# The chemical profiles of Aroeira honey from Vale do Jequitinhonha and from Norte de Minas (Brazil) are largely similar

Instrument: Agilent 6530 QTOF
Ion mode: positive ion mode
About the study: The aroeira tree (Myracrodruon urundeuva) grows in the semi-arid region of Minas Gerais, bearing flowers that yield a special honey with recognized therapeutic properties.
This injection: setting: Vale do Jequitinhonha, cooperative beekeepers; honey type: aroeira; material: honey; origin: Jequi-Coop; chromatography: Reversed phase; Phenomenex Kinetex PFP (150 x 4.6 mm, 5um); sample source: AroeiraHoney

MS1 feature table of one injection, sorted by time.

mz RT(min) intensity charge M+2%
252.828 1.17 2.4e3 - -
441.800 1.17 1.4e3 - -
165.902 1.18 2.1e3 - -
353.303 1.18 1.2e3 - -
149.906 1.18 1.2e3 - -
113.944 1.19 1.1e3 - -
166.957 1.21 1.3e3 - -
419.315 1.21 2.0e3 - -
250.086 1.21 1.7e3 - -
331.320 1.21 1.7e3 - -
118.086 1.22 2.3e3 - -
338.343 1.24 1.1e3 - -
124.039 1.25 1.1e3 - -
167.034 1.26 3.0e3 - -
122.968 1.26 1.9e3 - -
109.943 1.26 1.7e3 - -
122.097 1.26 2.7e3 1 -
105.034 1.27 1.6e3 - -
121.029 1.28 4.5e3 1 -
163.039 1.28 1.5e3 - -
315.159 1.28 1.2e3 - -
114.065 1.28 1.2e3 - -
113.059 1.28 1.1e3 - -
279.160 1.29 2.8e3 - -
111.044 1.29 1.7e3 - -
271.204 1.29 1.2e3 - -
121.081 1.29 1.1e3 - -
161.094 1.29 1.1e3 - -
127.039 1.30 2.2e3 - -
449.787 1.30 1.2e3 - -
133.065 1.31 1.4e3 - -
329.171 1.31 1.3e3 - -
263.238 1.31 1.1e3 - -
156.924 1.32 1.1e3 - -
135.081 1.33 1.6e3 - -
371.315 1.33 1.4e3 - -
315.156 1.33 1.1e3 - -
250.089 1.34 1.7e3 - -
101.060 1.35 1.2e3 - -
129.055 1.36 1.5e3 - -
